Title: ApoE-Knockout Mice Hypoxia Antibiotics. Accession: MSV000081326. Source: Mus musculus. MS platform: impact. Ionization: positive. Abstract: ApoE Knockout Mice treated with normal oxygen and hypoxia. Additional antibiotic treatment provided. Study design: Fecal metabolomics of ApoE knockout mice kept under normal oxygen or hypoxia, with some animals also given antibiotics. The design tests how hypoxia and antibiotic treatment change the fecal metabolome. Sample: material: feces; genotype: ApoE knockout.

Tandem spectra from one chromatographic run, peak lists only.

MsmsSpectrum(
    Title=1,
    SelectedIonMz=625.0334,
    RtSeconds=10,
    peaks=[(622.0281,100),(623.0305,38),(540.0050,16),(477.9881,8),(558.0166,6),(541.0075,5),(455.9880,4),(475.9929,4),(393.9684,4),(415.9740,4)]
)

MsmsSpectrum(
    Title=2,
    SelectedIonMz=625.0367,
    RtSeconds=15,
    peaks=[(622.0271,100),(623.0316,40),(540.0063,20),(477.9869,14),(413.9797,10),(169.9872,10),(475.9962,10),(393.9704,9),(415.9737,8),(455.9848,8),(541.0087,8),(558.0099,8),(289.9413,6),(478.9833,5),(280.0941,4),(351.9606,4),(203.0560,4),(352.9492,4),(353.9532,4),(395.9577,3),(559.0181,3),(365.0779,3)]
)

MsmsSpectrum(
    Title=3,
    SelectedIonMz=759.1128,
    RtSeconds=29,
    peaks=[(622.0274,100),(121.0654,34),(623.0301,15),(138.0940,14),(624.0234,6),(540.0080,5),(103.0553,5),(122.0679,5),(139.1006,4)]
)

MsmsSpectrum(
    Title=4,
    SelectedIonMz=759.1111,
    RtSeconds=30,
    peaks=[(622.0276,100),(121.0659,48),(138.0927,15),(623.0328,13),(624.0332,6),(540.0079,5),(93.0719,4),(139.0955,4),(122.0675,3)]
)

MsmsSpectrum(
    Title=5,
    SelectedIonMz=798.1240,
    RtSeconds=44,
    peaks=[(160.0762,100),(622.0260,17),(161.0792,15),(177.1018,12),(623.0270,4),(482.0763,3),(141.0857,3),(633.5884,3),(179.1029,3),(538.5513,3)]
)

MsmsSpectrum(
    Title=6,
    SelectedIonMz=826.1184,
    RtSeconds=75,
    peaks=[(622.0270,100),(188.0724,40),(623.0302,19),(205.0967,18),(189.0768,11),(540.0147,5),(148.0723,3),(146.0602,3),(624.0370,3)]
)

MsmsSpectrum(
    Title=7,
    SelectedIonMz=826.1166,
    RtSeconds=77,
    peaks=[(622.0291,100),(188.0706,51),(623.0314,15),(205.0962,10),(624.0275,8),(189.0730,7),(147.0611,5),(144.0809,5),(146.0592,5),(622.9812,4),(206.1038,4),(403.1418,4),(269.0793,4),(358.0876,4),(449.1033,4),(110.0706,3),(118.0642,3),(134.0582,3),(227.0855,3),(540.0157,3)]
)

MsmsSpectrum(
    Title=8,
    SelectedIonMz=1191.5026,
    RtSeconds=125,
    peaks=[(462.2671,100),(480.2774,66),(498.2874,60),(463.2703,27),(481.2798,18),(499.2903,17),(516.2974,13),(1031.5876,12),(1013.5765,11),(337.2525,10),(1111.5424,8),(464.2685,7),(1014.5775,7),(1032.5905,6),(482.2788,5),(517.3017,5),(1112.5470,5),(500.2885,5)]
)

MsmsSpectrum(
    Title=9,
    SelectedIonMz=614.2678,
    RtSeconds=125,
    peaks=[(462.2664,100),(337.2526,38),(463.2698,26),(480.2762,14),(338.2556,12),(319.2420,10),(227.1437,9),(126.0220,8),(208.0643,7),(464.2673,7),(481.2780,6),(498.2857,6),(199.1477,5),(227.1792,4),(213.1643,4),(209.1329,4)]
)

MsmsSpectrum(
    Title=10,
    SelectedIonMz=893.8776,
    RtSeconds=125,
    peaks=[(462.2664,100),(480.2773,41),(463.2699,28),(498.2873,26),(337.2525,24),(481.2794,13),(464.2676,9),(499.2911,7),(338.2549,7),(516.2983,5),(482.2781,5),(319.2418,4),(126.0226,4)]
)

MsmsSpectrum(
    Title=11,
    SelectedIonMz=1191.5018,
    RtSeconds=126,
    peaks=[(462.2664,100),(480.2777,75),(498.2880,59),(463.2712,28),(481.2805,23),(499.2908,17),(516.2989,14),(337.2526,12),(1031.5901,10),(1013.5773,10),(464.2676,9),(1032.5928,8),(482.2798,7),(1111.5446,7),(1014.5811,5),(500.2892,5),(1112.5446,5),(517.3016,4),(338.2538,4),(1015.5787,4),(1093.5278,4),(1033.5883,4)]
)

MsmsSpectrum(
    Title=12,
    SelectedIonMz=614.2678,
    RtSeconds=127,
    peaks=[(462.2661,100),(337.2520,50),(463.2695,29),(480.2758,17),(126.0218,13),(319.2420,12),(338.2548,11),(464.2672,9),(208.0634,9),(227.1441,8),(498.2871,5),(481.2777,5),(159.1172,5),(227.1793,5),(241.1959,5),(213.1644,4),(209.1336,4),(320.2437,4),(199.1465,3),(352.1569,3)]
)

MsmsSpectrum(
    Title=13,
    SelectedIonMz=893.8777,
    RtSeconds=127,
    peaks=[(462.2667,100),(480.2771,42),(498.2862,33),(337.2526,30),(463.2686,28),(481.2816,17),(464.2705,10),(319.2439,9),(499.2917,9),(338.2552,8),(126.0195,6),(208.0652,5),(227.1432,5),(241.1960,4),(482.2758,4),(209.1343,4),(500.2885,3),(320.1609,3),(516.2978,3)]
)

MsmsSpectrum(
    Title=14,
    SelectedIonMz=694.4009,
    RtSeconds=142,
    peaks=[(215.1395,100),(301.1539,48),(180.1022,32),(573.2378,32),(302.1715,27),(276.1317,24),(120.0835,20),(303.1722,19),(185.0930,18),(389.2205,14),(226.1203,14),(373.2689,14),(442.2116,14),(344.1954,13),(287.1141,13),(486.2511,12),(147.1105,12),(223.1375,12),(410.1707,12),(316.1648,12),(248.1449,11),(468.7379,11)]
)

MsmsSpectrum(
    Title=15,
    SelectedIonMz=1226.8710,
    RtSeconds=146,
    peaks=[(373.2744,100),(355.2640,69),(374.2770,23),(391.2839,17),(356.2667,15),(817.5789,6),(337.2525,4),(392.2868,4),(409.2932,4),(818.5822,3),(375.2791,3)]
)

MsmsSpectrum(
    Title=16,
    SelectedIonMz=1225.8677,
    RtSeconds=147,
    peaks=[(373.2747,100),(355.2639,52),(374.2772,23),(391.2839,14),(356.2666,11),(337.2525,4),(817.5802,4),(392.2866,3)]
)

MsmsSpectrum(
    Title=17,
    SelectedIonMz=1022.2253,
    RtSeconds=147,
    peaks=[(373.2734,100),(355.2627,87),(374.2754,26),(356.2674,23),(391.2822,18),(337.2519,10),(375.2830,5),(357.2693,5),(392.2862,4),(480.2760,4),(338.2561,4),(498.2813,3),(817.5837,3)]
)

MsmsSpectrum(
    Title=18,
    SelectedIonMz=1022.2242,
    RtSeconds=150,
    peaks=[(373.2741,100),(355.2638,64),(391.2842,63),(374.2767,23),(356.2668,16),(392.2871,15),(337.2526,8),(817.5781,5)]
)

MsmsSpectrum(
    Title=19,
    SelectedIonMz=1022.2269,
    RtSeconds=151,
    peaks=[(373.2743,100),(355.2637,66),(391.2843,55),(374.2773,22),(356.2671,16),(392.2874,13),(337.2532,7),(817.5786,4),(159.1175,3)]
)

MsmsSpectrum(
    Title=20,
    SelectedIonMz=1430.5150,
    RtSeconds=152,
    peaks=[(373.2739,100),(391.2841,92),(355.2627,46),(374.2766,29),(817.5773,23),(392.2872,21),(356.2663,15),(818.5825,11),(407.2776,10),(389.2684,6),(371.2560,6),(337.2506,5),(375.2786,4),(393.2940,4),(815.5630,3),(819.5846,3),(408.2805,3)]
)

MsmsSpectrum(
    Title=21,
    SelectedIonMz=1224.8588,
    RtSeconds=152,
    peaks=[(373.2737,100),(391.2834,65),(355.2629,58),(374.2766,22),(392.2871,16),(356.2669,15),(817.5776,10),(371.2584,8),(407.2786,8),(389.2689,7),(337.2527,5),(375.2805,4),(818.5801,4),(353.2471,3)]
)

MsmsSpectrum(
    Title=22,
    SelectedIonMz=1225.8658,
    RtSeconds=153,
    peaks=[(373.2728,100),(355.2626,54),(391.2834,35),(374.2767,31),(356.2650,13),(407.2782,12),(389.2669,11),(371.2583,10),(392.2857,10),(409.2922,9),(405.2625,6),(817.5771,6),(337.2531,6),(408.2795,4),(353.2469,4),(375.2774,3),(410.2972,3)]
)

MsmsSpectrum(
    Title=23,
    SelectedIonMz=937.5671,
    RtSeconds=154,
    peaks=[(413.3042,100),(415.3197,44),(397.3107,37),(355.2632,35),(373.2732,31),(414.3059,22),(395.2936,17),(391.2816,14),(398.3154,12),(374.2767,9),(416.3240,8),(371.2591,8),(353.2481,6),(356.2628,6),(396.2999,5),(389.2671,5),(392.2848,5),(337.2519,4),(411.2921,4),(431.3159,4),(173.1313,4),(159.1159,3)]
)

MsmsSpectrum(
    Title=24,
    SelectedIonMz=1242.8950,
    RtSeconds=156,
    peaks=[(373.2752,100),(426.3219,27),(374.2780,23),(817.5813,23),(818.5834,10),(391.2843,8),(355.2641,7),(427.3243,6),(799.5701,4)]
)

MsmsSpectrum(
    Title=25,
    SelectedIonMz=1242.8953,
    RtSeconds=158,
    peaks=[(373.2747,100),(426.3216,56),(817.5809,31),(355.2635,27),(374.2778,24),(818.5828,15),(427.3239,14),(391.2841,11),(356.2669,6),(431.2766,5),(799.5696,4),(819.5865,4),(800.5737,3)]
)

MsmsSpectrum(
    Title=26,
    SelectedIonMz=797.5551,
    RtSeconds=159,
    peaks=[(355.2631,100),(373.2739,58),(356.2661,24),(353.2476,19),(371.2585,17),(389.2664,15),(374.2772,15),(357.2719,6),(337.2528,6),(159.1176,5),(245.1553,5),(390.2711,4),(335.2371,4),(213.1645,4),(354.2496,4),(247.1681,3),(319.2420,3),(343.2643,3),(372.2626,3)]
)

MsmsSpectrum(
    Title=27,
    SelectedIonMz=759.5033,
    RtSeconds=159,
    peaks=[(355.2626,100),(373.2738,73),(356.2669,33),(374.2764,21),(305.2105,19),(333.2060,8),(337.2529,8),(245.1519,7),(184.0753,6),(389.2686,5),(159.1182,5),(213.1655,5),(306.2158,5),(315.1913,5),(391.2849,5),(371.2581,5),(319.2411,4),(247.1682,4),(193.1215,4),(355.1946,4),(161.1355,4),(287.2014,4)]
)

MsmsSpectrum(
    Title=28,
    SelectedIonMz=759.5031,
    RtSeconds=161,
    peaks=[(355.2625,100),(373.2729,60),(305.2114,35),(356.2649,25),(374.2751,18),(337.2536,12),(184.0734,11),(319.1878,9),(297.1848,7),(287.2009,7),(333.2009,7),(223.1348,7),(315.1974,7),(389.2693,6),(306.2143,6),(391.2834,6),(149.1338,6),(335.2225,6),(259.2036,6),(338.2500,5),(353.2469,5),(223.1109,4)]
)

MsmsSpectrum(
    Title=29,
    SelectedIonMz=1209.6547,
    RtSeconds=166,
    peaks=[(615.3152,100),(616.3176,30),(313.1531,27),(617.3275,23),(325.1534,18),(618.3302,7),(314.1563,5),(326.1567,4),(619.3430,4)]
)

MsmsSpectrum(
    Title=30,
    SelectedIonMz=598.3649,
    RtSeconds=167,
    peaks=[(180.1030,100),(181.1062,21),(303.1703,11),(304.1732,5),(124.0767,4),(182.1083,3)]
)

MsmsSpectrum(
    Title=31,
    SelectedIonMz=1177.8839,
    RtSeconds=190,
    peaks=[(357.2805,100),(358.2828,23),(375.2897,15),(785.5911,12),(786.5941,5),(339.2686,5),(376.2924,4),(357.2466,3)]
)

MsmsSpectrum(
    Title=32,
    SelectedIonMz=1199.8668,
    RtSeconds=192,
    peaks=[(415.2827,100),(433.2924,25),(416.2854,24),(807.5732,16),(808.5762,8),(434.2954,6),(417.2882,3)]
)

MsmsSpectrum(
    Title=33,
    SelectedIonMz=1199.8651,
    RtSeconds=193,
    peaks=[(415.2823,100),(416.2852,22),(433.2922,21),(807.5723,16),(808.5775,7),(434.2946,6),(413.2666,6)]
)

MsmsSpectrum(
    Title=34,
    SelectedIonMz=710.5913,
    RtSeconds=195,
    peaks=[(318.2999,100),(300.2904,25),(319.3034,23),(282.2794,13),(301.2922,5)]
)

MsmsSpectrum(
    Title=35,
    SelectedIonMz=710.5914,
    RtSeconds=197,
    peaks=[(318.3003,100),(319.3029,23),(300.2896,18),(282.2798,13),(283.2831,4),(301.2951,4)]
)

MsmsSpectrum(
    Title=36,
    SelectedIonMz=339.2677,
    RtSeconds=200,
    peaks=[(186.2214,100),(202.2178,49),(184.2044,27),(321.2531,26),(322.2667,23),(131.0883,20),(158.0990,20),(159.1191,20),(173.1368,20),(277.1253,20),(339.2688,19),(121.0954,19),(312.3254,19),(107.0832,18),(160.1189,18),(227.1765,18),(184.1131,18),(283.1781,18),(84.0736,17),(263.1573,17),(267.2141,17),(164.1169,17)]
)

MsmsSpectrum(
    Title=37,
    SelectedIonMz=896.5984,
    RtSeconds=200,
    peaks=[(504.3042,100),(445.2318,35),(503.3693,30),(505.3080,28),(104.1077,23),(184.0744,14),(504.3731,10),(506.3153,8),(357.2806,6),(501.3233,6),(446.2318,6),(508.3373,6),(361.2739,5),(482.3260,5),(337.2722,5),(86.0978,4),(502.2957,4),(315.2007,4),(338.0060,3),(449.2848,3),(505.2429,3),(447.2355,3)]
)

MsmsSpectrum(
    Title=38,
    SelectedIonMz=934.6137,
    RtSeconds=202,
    peaks=[(542.3195,100),(483.2470,41),(543.3236,24),(184.0740,21),(104.1067,20),(544.3348,12),(484.2529,8),(146.9829,5)]
)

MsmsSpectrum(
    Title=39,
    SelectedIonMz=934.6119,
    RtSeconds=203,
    peaks=[(542.3203,100),(483.2469,41),(543.3235,30),(104.1074,23),(544.3353,18),(484.2533,13),(184.0743,12),(146.9825,5),(485.2557,4),(545.3372,4)]
)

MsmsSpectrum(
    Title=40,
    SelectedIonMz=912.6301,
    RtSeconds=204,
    peaks=[(520.3376,100),(184.0744,88),(521.3419,34),(518.3205,27),(104.1066,21),(459.2466,10),(502.3271,8),(519.3236,8),(516.3037,7),(522.3433,6),(517.3137,6),(457.2352,5),(517.3454,5),(146.9812,5),(185.0783,4),(458.2279,4),(521.2646,4),(460.2500,4)]
)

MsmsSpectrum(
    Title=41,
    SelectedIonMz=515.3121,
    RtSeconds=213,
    peaks=[(459.2474,100),(104.1071,33),(313.2733,29),(146.9827,27),(460.2498,9),(184.0736,4),(478.3252,4),(415.2198,3),(314.2749,3)]
)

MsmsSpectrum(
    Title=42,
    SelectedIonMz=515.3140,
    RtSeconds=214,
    peaks=[(459.2471,100),(104.1071,36),(313.2738,26),(146.9823,24),(460.2513,14),(478.3293,4),(86.0961,3),(314.2749,3)]
)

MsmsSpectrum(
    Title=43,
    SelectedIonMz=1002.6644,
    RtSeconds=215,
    peaks=[(496.3398,100),(518.3215,73),(104.1073,40),(184.0744,33),(497.3413,23),(459.2482,21),(519.3230,18),(991.6682,15),(992.6752,8),(460.2522,7),(508.3365,6),(498.3436,5),(478.3300,5),(510.3536,5),(520.3284,4),(105.1105,4),(86.0973,4),(599.4391,3)]
)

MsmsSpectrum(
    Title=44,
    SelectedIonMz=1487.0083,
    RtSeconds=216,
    peaks=[(496.3402,100),(991.6724,45),(992.6749,25),(497.3427,24),(184.0744,11),(104.1077,10),(993.6761,7),(498.3470,6),(478.3293,4)]
)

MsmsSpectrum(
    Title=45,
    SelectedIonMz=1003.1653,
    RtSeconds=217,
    peaks=[(496.3397,100),(518.3223,73),(184.0746,51),(104.1075,46),(497.3434,31),(459.2479,31),(519.3256,19),(991.6733,14),(508.3404,10),(460.2514,8),(478.3285,7),(992.6727,7),(498.3468,6),(510.3561,5),(185.0777,5),(520.3268,4),(993.6790,3)]
)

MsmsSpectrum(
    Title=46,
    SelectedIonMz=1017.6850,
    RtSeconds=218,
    peaks=[(184.0746,100),(496.3398,55),(522.3549,36),(104.1071,16),(518.3209,14),(497.3423,13),(1017.6851,13),(523.3575,8),(459.2493,7),(519.3240,7),(185.0772,5),(520.3328,4)]
)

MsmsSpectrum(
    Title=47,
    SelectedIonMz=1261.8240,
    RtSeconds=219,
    peaks=[(518.3203,100),(104.1076,53),(496.3401,44),(519.3244,44),(1013.6530,34),(184.0746,34),(459.2509,29),(1014.6554,20),(460.2537,17),(497.3450,13),(520.3285,10),(523.3561,9),(522.3529,7),(1015.6613,7),(599.4471,6),(992.6743,6),(1011.1328,6),(522.2929,6),(515.3113,6),(1039.6526,6),(515.3586,6),(762.9651,6)]
)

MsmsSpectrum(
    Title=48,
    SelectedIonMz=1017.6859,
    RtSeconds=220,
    peaks=[(184.0746,100),(496.3391,47),(522.3550,36),(497.3419,13),(104.1072,12),(1017.6840,11),(518.3199,11),(523.3571,10),(519.3240,6),(185.0770,6),(459.2489,5),(478.3290,3)]
)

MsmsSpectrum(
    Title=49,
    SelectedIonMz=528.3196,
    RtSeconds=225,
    peaks=[(184.0738,100),(104.1063,77),(459.2404,37),(339.2863,35),(185.0771,31),(146.9805,31),(186.0771,27),(485.2598,22),(460.2521,21),(105.1147,20),(473.2599,18),(125.0010,16),(504.3408,15),(83.0887,14),(478.3197,13),(226.0804,13),(341.2958,13),(475.2053,13),(187.0782,12),(463.2206,12),(498.7713,12),(471.2584,11)]
)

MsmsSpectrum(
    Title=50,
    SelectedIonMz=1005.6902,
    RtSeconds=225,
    peaks=[(496.3394,100),(522.3547,90),(184.0741,89),(510.3551,78),(482.3578,75),(104.1069,61),(497.3421,46),(523.3595,29),(511.3581,26),(518.3225,26),(1005.6882,21),(483.3637,19),(480.3451,17),(1003.6974,15),(498.3435,10),(185.0752,10),(481.3487,10),(544.3336,9),(519.3221,8),(478.3304,7),(485.2583,6),(104.0844,6)]
)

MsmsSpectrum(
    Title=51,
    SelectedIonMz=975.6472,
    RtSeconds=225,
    peaks=[(496.3388,100),(482.3571,42),(104.1078,33),(480.3436,27),(184.0742,26),(497.3400,25),(481.3488,13),(544.3361,12),(522.3555,10),(483.3625,9),(518.3241,7),(478.3292,5),(185.0776,4),(498.3392,4),(523.3608,4),(497.2641,4),(125.0025,3),(519.3235,3),(486.2643,3)]
)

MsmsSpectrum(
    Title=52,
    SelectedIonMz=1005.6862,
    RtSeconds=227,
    peaks=[(184.0741,100),(496.3392,96),(510.3542,84),(104.1072,45),(522.3549,43),(482.3603,31),(497.3448,25),(1005.6895,24),(523.3575,24),(511.3564,23),(518.3194,11),(498.3452,10),(481.3506,9),(480.3441,9),(105.1096,8),(1003.7021,7),(483.3599,7),(492.3427,6),(505.3461,6),(544.3365,5),(524.3660,5),(185.0772,5)]
)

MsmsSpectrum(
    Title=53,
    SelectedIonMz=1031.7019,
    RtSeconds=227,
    peaks=[(510.3538,100),(522.3549,95),(184.0745,79),(104.1068,38),(511.3591,26),(518.3222,26),(523.3573,26),(1031.7050,24),(544.3347,14),(496.3375,13),(459.2474,13),(519.3242,10),(492.3412,9),(504.3447,9),(532.3380,9),(524.3630,8),(473.2614,6),(485.2607,6),(512.3631,5),(185.0768,5),(486.2660,5),(105.1108,4)]
)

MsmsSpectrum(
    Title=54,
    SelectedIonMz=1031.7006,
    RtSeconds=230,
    peaks=[(522.3539,100),(510.3549,94),(184.0739,72),(104.1074,63),(523.3567,32),(518.3176,26),(1031.7023,21),(511.3574,19),(532.3375,15),(544.3367,15),(504.3444,11),(519.3231,10),(496.3427,9),(459.2459,9),(533.3379,7),(1027.6609,7),(492.3491,7),(473.2598,7),(485.2624,7),(512.3608,6),(524.3715,6),(185.0773,5)]
)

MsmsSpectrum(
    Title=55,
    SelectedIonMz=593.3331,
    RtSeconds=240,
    peaks=[(301.1551,100),(180.1023,52),(184.0732,33),(302.1598,26),(303.1684,9),(148.0050,5),(181.1054,5),(305.1839,5),(462.2684,5),(317.2188,5),(138.0511,5),(298.1389,5),(138.0947,5),(126.0879,5),(248.2029,5),(463.2721,4),(299.1299,4),(125.0966,4),(179.0738,4),(254.2821,4),(113.0765,4),(140.0680,4)]
)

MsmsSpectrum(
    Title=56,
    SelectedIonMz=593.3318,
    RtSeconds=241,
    peaks=[(301.1542,100),(180.1023,68),(184.0732,47),(302.1575,34),(300.1440,13),(467.2404,12),(303.1649,10),(124.0773,9),(299.1412,9),(86.0989,7),(591.4313,6),(185.0740,6),(439.2787,6),(147.9999,5),(445.2733,5),(591.3182,5),(466.2310,5),(220.9953,5),(263.2383,5),(273.1650,5),(343.1578,4),(181.1055,4)]
)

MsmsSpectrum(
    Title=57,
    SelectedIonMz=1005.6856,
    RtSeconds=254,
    peaks=[(524.3704,100),(184.0739,38),(525.3734,35),(104.1069,19),(546.3513,8),(506.3610,7),(526.3765,7)]
)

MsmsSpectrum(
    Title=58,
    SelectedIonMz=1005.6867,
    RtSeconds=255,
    peaks=[(524.3704,100),(184.0744,32),(525.3733,26),(104.1074,16),(526.3774,6),(506.3611,6),(546.3535,5)]
)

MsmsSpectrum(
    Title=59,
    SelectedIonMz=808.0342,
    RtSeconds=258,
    peaks=[(546.3508,100),(487.2797,100),(184.0754,55),(104.1073,43),(488.2858,29),(547.3553,22),(146.9813,14),(341.3078,12),(86.0936,7),(548.3627,7),(549.3685,6),(805.5287,6),(490.3033,6),(105.1094,6),(185.0800,6),(465.2444,6),(546.2350,6),(489.2874,5),(488.3449,5),(431.2975,5),(301.1619,5),(316.9564,5)]
)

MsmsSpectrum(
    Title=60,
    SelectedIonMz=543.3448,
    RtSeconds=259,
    peaks=[(487.2785,100),(146.9826,25),(104.1070,24),(341.3057,22),(488.2824,12),(443.2506,4)]
)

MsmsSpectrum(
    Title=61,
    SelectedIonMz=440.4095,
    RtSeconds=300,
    peaks=[(283.2630,100),(340.3184,84),(440.4070,52),(341.3212,31),(155.0088,26),(102.0915,24),(123.1176,23),(300.2881,20),(133.0894,19),(284.2697,16),(98.9857,14),(340.2654,12),(81.0681,11),(301.2946,11),(254.1458,10),(152.1567,10),(285.2723,10),(98.9649,9),(93.0648,8),(103.0940,8),(123.0891,8),(179.0699,8)]
)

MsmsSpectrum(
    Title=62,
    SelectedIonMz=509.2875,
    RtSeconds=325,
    peaks=[(509.2866,100),(257.0769,6),(373.2078,5),(107.0807,5),(369.3573,5),(193.0606,4),(109.0930,4),(143.1108,4),(272.1096,4),(81.0520,4),(260.2390,4),(152.1518,4),(159.1123,4),(290.0694,4),(220.2205,3),(105.0646,3),(121.0643,3),(106.0631,3),(129.0542,3),(138.0558,3),(164.1528,3),(154.0713,3)]
)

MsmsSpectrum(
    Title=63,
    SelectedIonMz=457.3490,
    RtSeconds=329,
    peaks=[(457.3481,100),(165.0950,11),(179.1032,10),(454.3750,8),(203.1501,7),(193.1243,7),(193.0330,6),(147.1217,6),(248.1749,6),(205.1246,6),(215.1367,6),(181.1075,6),(213.1213,6),(95.0793,5),(137.0586,5),(182.0575,5),(187.1110,5),(442.3185,5),(131.0823,5),(151.0631,5),(205.0391,5),(109.1035,5)]
)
